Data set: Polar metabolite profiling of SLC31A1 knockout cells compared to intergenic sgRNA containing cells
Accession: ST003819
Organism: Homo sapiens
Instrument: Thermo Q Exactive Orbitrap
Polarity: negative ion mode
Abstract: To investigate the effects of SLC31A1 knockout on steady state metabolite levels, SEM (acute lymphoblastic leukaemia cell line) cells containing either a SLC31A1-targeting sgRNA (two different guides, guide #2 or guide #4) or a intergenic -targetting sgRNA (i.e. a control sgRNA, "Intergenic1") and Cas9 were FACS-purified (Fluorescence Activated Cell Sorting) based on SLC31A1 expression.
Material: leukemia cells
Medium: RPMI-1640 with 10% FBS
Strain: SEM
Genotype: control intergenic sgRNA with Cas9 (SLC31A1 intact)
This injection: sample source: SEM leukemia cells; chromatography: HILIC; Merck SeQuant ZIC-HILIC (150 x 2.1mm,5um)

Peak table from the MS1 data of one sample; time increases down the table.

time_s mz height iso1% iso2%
674 278.056 1.7e5 - -
674 534.969 1.4e5 - -
674 208.046 1.3e5 - -
674 105.757 1.1e5 - -
674 309.992 1.1e5 - -
674 212.002 1.0e5 - -
674 439.053 8.6e4 - -
674 153.019 8.5e4 - -
675 351.038 8.2e5 14 -
675 415.037 7.1e5 19 -
675 197.977 6.5e5 - -
675 279.053 4.7e5 - -
675 459.001 4.2e5 - -
675 362.992 1.7e5 - -
675 437.005 1.5e5 - -
675 452.992 1.2e5 - -
675 481.046 1.1e5 - -
675 289.115 1.1e5 - -
675 228.984 1.1e5 - -
675 161.026 9.2e4 - -
677 199.025 7.2e5 - -
677 223.046 3.5e5 - -
677 157.012 2.6e5 - -
677 458.986 1.2e5 - -
677 181.014 1.1e5 - -
677 238.007 9.9e4 - -
677 101.004 8.8e4 - -
678 97.029 1.5e5 - -
678 90.971 1.1e5 - -
678 136.040 1.0e5 - -
679 321.027 5.9e5 - -
679 273.025 5.9e5 - -
679 228.997 4.8e5 - -
679 197.970 1.5e5 - -
679 104.035 1.2e5 - -
679 109.029 9.1e4 - -
680 176.020 1.1e5 - -
680 380.052 8.4e4 - -
681 385.026 2.6e5 - -
681 320.031 1.7e5 - -
681 105.023 1.5e5 - -
682 132.030 1.1e6 - -
682 198.063 2.6e5 - -
682 425.039 2.1e5 - -
682 291.017 1.9e5 - -
682 394.031 1.5e5 - -
682 319.044 1.0e5 - -
684 279.015 4.5e5 21 -
684 295.046 2.8e5 - -
684 251.041 2.5e5 - -
684 102.056 8.8e4 - -
685 179.020 8.6e5 - -
685 108.004 4.3e5 - -
685 276.929 3.2e5 - -
685 572.977 2.7e5 - -
685 428.990 1.3e5 - -
685 265.048 1.3e5 - -
685 208.993 1.3e5 - -
685 302.052 1.0e5 - -
685 256.046 9.9e4 - -
685 483.043 9.2e4 - -
685 218.031 8.3e4 - -
686 132.030 1.3e6 - -
686 175.036 1.2e6 - -
686 395.028 4.0e5 20 -
686 234.062 1.5e5 - -
686 149.061 1.1e5 - -
686 103.999 9.5e4 - -
686 266.998 8.6e4 - -
687 247.046 7.3e5 12 -
687 197.914 3.3e5 - -
687 287.041 1.9e5 - -
687 201.981 1.4e5 - -
687 387.969 1.1e5 - -
688 267.036 3.4e5 - -
688 432.092 2.8e5 - -
688 466.943 1.5e5 - -
689 303.083 1.2e6 13 -
689 293.051 7.0e5 12 -
689 285.073 6.7e5 11 -
689 249.061 3.8e5 - -
689 363.057 3.7e5 22 -
689 509.059 2.5e5 - -
689 255.015 1.6e5 - -
689 323.062 1.5e5 - -
689 185.987 9.2e4 - -
689 656.890 9.0e4 - -
691 341.073 5.8e5 17 -
691 241.012 3.4e5 - -
691 249.025 3.1e5 - -
691 184.986 2.6e5 - -
691 281.051 2.5e5 - -
691 159.030 1.4e5 - -
691 197.958 1.2e5 - -
691 191.035 8.7e4 - -
691 317.015 8.4e4 - -
692 118.998 1.0e6 - -
692 116.928 2.4e5 - -
692 347.062 1.8e5 - -
692 285.025 1.2e5 - -
